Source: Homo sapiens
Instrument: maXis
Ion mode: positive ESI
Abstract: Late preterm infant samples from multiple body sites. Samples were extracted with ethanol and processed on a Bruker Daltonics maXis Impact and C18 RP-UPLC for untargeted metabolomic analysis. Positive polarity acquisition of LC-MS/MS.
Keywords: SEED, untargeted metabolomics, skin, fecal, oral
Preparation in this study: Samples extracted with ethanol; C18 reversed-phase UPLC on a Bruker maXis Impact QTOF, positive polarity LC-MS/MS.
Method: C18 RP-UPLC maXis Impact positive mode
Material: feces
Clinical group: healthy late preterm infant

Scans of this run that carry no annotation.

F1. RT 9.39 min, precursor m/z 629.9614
99.083	32
115.077	16
135.083	8
157.124	100
158.126	11
159.143	9
206.144	10
215.166	29
233.175	11
283.271	10
295.196	8
371.244	15
429.290	15
439.352	9
447.300	11
527.367	8
545.378	11
611.409	26
611.914	11
627.485	28

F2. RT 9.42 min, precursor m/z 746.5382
99.083	13
115.078	29
117.093	100
157.106	18
157.123	36
175.135	81
184.075	14
186.126	20
233.178	45
255.159	12
313.202	26
331.214	21
371.246	18
387.240	13
389.255	57
390.260	14
447.300	58
448.304	26
487.327	13
505.340	49
506.348	18
563.387	50
564.387	14
621.425	34
622.432	15
679.470	27
680.479	14
737.511	26

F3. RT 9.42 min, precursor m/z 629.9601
99.081	39
109.104	11
115.076	22
125.095	15
157.125	100
215.169	17
313.199	17
371.246	20
429.287	16
469.323	13
477.359	12
585.405	11
611.415	16
611.915	13
627.485	62

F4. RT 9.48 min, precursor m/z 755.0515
99.083	20
115.077	22
117.091	66
157.104	20
157.122	18
175.136	27
184.075	100
186.124	36
233.176	25
329.205	13
331.207	14
371.246	13
389.256	32
445.238	16
447.299	40
503.324	11
505.340	62
506.349	12
511.401	13
563.381	26
564.382	13
621.430	29
622.436	13
679.471	31
680.474	16
737.505	27
738.512	15
751.526	16

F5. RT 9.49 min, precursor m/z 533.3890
107.088	1
249.113	1
262.257	1
336.806	1
381.809	1
426.804	1
489.818	1
531.392	5
533.389	100

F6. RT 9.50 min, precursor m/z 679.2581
337.108	57
338.114	11
365.140	100
366.145	27
677.472	9

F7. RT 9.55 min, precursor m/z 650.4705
157.124	14
337.108	100
338.113	19

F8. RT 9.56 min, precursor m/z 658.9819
99.082	13
115.076	13
117.096	8
157.124	81
177.123	14
206.145	12
215.166	25
264.270	40
265.255	27
278.287	17
282.282	100
283.286	13
295.187	11
300.293	69
301.298	9
318.303	11
362.345	9
411.370	10
429.282	8
620.604	25
621.603	14
638.618	90
639.621	37
640.441	8
655.455	14
655.956	13
656.637	12

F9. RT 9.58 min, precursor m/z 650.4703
99.082	5
157.124	15
337.109	100
338.111	15

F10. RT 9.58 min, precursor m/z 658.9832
99.081	24
115.079	12
117.092	14
157.124	100
158.128	14
177.120	12
206.142	13
215.169	14
264.272	24
265.276	8
278.289	14
282.282	58
283.285	16
295.192	8
300.295	24
313.204	10
353.235	15
356.361	8
371.240	9
429.286	12
620.611	19
638.620	44
639.620	18
640.437	9
655.463	11
656.636	11
657.447	9

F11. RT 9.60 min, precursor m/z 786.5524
99.082	1
117.093	5
157.107	2
175.135	4
184.075	10
186.126	3
215.150	1
233.177	2
291.222	1
313.195	1
331.213	1
337.109	4
389.256	3
390.259	1
447.297	5
448.303	1
471.318	4
472.315	1
505.345	4
506.344	1
563.384	2
564.385	1
588.548	1
621.425	2
679.469	2
680.473	1
737.509	3
786.552	100

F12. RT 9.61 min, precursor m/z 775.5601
99.082	11
115.076	35
117.093	100
157.106	20
157.125	28
175.136	55
184.076	47
186.126	25
233.178	40
291.221	11
313.202	11
331.216	22
371.247	12
387.241	11
389.256	52
390.265	11
447.300	62
448.302	20
505.342	57
506.346	12
561.371	11
563.385	38
564.387	17
621.427	51
622.432	14
677.466	13
679.468	40
737.508	29

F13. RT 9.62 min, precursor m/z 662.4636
115.078	2
157.125	12
215.166	4
264.273	4
278.287	7
279.289	2
296.304	2
371.252	2
389.258	2
411.374	4
412.371	3
563.381	2
640.449	2
640.942	3
659.455	3
659.493	3
660.454	5
660.886	2
660.955	3
662.465	100

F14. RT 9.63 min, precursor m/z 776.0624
99.081	19
108.087	17
115.077	46
117.093	100
157.107	27
157.123	40
175.135	91
184.075	39
186.126	30
233.178	60
313.203	19
331.215	27
371.245	16
387.242	15
389.255	68
445.283	19
447.299	65
448.303	21
503.328	18
505.341	77
506.348	24
563.384	60
564.390	16
621.425	50
622.431	18
679.468	46
737.509	35
738.512	18

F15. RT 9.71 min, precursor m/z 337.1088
83.085	5
335.184	6
337.110	100

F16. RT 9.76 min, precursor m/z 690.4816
81.033	1
99.083	2
115.076	1
157.124	6
158.129	1
177.120	1
184.077	1
206.139	1
215.165	1
233.177	1
235.161	1
295.192	1
313.199	1
326.311	1
371.247	1
411.273	1
429.294	1
552.542	3
553.545	1
621.425	1
669.449	1
670.453	1
687.494	1
687.556	1
690.481	100

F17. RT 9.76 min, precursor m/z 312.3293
74.062	6
105.035	31
106.039	4
149.061	78
149.133	4
294.321	5
312.330	100

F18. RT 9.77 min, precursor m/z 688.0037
99.083	17
115.077	19
117.093	10
157.125	100
158.127	12
175.134	9
177.121	14
206.141	12
215.165	22
233.177	13
273.210	11
295.186	8
371.241	10
411.273	8
429.283	8
552.542	9
684.980	9
685.506	7

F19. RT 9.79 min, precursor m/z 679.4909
99.082	11
115.077	7
157.124	40
215.166	7
233.179	5
337.108	45
338.110	8
353.232	5
365.141	100
366.143	24
371.245	6
429.285	6

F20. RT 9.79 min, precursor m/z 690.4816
99.083	1
115.076	1
157.124	6
177.120	1
206.142	1
215.166	1
295.200	1
353.233	1
371.245	1
403.245	1
429.286	1
552.542	3
553.550	1
687.478	1
687.539	1
688.453	1
690.482	100

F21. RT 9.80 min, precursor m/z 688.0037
99.083	33
115.078	15
117.092	21
157.125	100
158.128	18
175.135	8
177.120	22
215.165	14
282.284	8
295.188	9
371.249	19
411.365	11
429.276	10
487.323	12
552.542	13
669.462	9
685.477	9
685.535	10

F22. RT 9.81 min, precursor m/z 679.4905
99.083	7
115.075	4
157.125	24
215.166	6
337.109	49
338.112	11
353.236	4
365.140	100
366.144	22
429.291	4

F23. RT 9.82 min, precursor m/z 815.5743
81.032	1
99.082	1
115.078	2
117.092	4
157.105	2
175.135	4
186.125	2
233.179	1
244.170	1
291.227	1
313.200	2
331.216	1
389.256	4
447.298	4
448.307	1
505.339	4
506.346	1
563.382	3
564.382	1
621.425	4
622.431	1
679.467	3
680.475	1
737.508	3
738.515	1
795.551	2
796.556	1
815.572	100

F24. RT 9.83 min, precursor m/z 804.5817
99.081	16
108.087	25
115.076	35
117.093	100
157.105	33
157.124	34
175.135	67
186.126	35
215.151	14
233.177	34
291.219	18
331.213	17
371.249	15
389.256	62
447.297	49
448.301	17
503.325	16
505.342	55
561.367	14
563.383	47
564.388	21
621.429	40
679.469	35
680.474	17
737.511	32
738.515	16
795.556	22
802.901	32

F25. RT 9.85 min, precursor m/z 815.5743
99.083	1
117.092	3
157.105	2
175.134	4
184.075	1
186.128	2
215.148	2
233.176	2
244.168	1
313.203	2
331.215	2
371.242	1
389.253	3
390.257	1
447.299	4
448.300	2
505.338	4
506.346	1
563.387	4
564.387	2
621.425	4
622.431	1
679.475	3
680.469	2
737.508	2
738.518	1
795.560	3
815.573	100

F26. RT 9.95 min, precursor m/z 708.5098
81.032	9
99.081	24
115.076	20
117.093	20
157.124	98
158.127	11
175.136	15
177.118	5
184.075	17
186.125	4
206.139	5
215.167	16
233.178	12
257.212	4
273.208	7
295.195	10
353.227	4
365.140	100
366.142	20
371.245	15
429.286	17
469.317	4
487.323	10
527.369	7
705.457	4
705.503	13
706.514	6

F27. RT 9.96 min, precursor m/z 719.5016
81.033	1
87.045	3
99.083	3
115.075	2
117.091	3
157.124	6
175.134	2
177.117	1
184.076	1
206.143	1
215.167	1
233.178	1
295.192	1
371.245	1
423.365	1
538.524	2
539.527	1
698.980	1
716.829	1
717.155	1
717.509	4
719.503	100

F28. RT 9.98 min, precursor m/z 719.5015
99.082	4
115.076	3
117.093	3
157.124	8
158.128	1
175.134	2
177.122	1
184.078	1
206.141	1
215.167	1
233.173	1
235.166	1
273.207	1
282.280	1
284.304	1
295.194	1
313.202	1
429.282	1
487.328	1
538.527	3
539.535	1
717.142	1
717.496	2
719.503	100

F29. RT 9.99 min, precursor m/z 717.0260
95.085	10
99.083	37
115.081	10
117.093	18
157.123	100
158.128	11
177.121	16
215.165	25
273.212	12
371.250	15
409.272	17
429.288	11
538.524	24
556.531	12
714.016	17
714.551	12
715.484	18

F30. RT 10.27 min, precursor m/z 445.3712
97.101	9
107.088	4
109.104	14
111.115	4
119.088	5
121.103	4
135.117	7
137.061	6
139.077	14
149.135	10
163.151	4
165.057	5
165.094	12
179.071	8
307.302	6
315.099	8
389.171	13
417.377	4
443.338	100

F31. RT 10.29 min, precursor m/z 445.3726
95.086	7
107.085	7
125.133	4
137.062	5
137.132	5
139.077	21
151.077	5
152.084	4
165.058	7
179.070	8
191.182	4
259.035	7
307.300	5
315.098	7
389.173	7
443.339	100

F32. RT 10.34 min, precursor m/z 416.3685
150.069	28
151.077	100
152.082	16
191.108	21
416.368	35

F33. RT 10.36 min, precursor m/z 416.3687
150.069	22
151.077	100
152.082	14
177.092	6
191.109	20
416.370	30

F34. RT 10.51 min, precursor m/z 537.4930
81.072	5
95.088	6
147.121	6
250.258	8
256.260	4
257.214	15
262.256	100
263.259	17
264.269	6
280.264	14
281.270	7
282.283	7
309.816	6
318.797	5
336.806	11
354.816	5
381.798	14
426.803	15
444.812	6
489.809	8
520.506	6
537.487	5

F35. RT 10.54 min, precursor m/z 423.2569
109.105	4
134.986	5
135.083	7
152.996	50
162.980	29
180.991	100
199.002	23
237.053	5

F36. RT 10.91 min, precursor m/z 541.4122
109.102	6
252.265	10
253.272	4
257.211	15
264.269	100
265.272	29
266.278	5
282.282	18
283.282	5
285.240	8
313.276	5
349.151	5
538.452	13
539.453	8

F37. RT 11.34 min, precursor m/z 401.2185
191.142	8
248.073	6
250.057	6
264.104	7
278.084	5
324.651	8
344.668	6
352.680	23
353.184	15
353.678	7
354.169	5
399.309	100

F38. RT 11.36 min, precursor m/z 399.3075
147.117	5
248.072	7
271.109	5
324.653	5
352.676	10
353.177	4
399.308	100

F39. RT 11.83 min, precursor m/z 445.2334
179.070	7
259.031	6
315.102	7
333.107	6
389.167	10
443.332	100
445.235	31

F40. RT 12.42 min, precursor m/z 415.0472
105.034	32
149.060	100
150.062	7
150.983	14
168.997	5
176.999	4
195.008	12
212.984	13
239.000	19
240.004	5
257.009	5
265.013	5
283.025	26

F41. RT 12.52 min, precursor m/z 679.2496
337.106	45
338.109	10
365.136	100
366.138	23
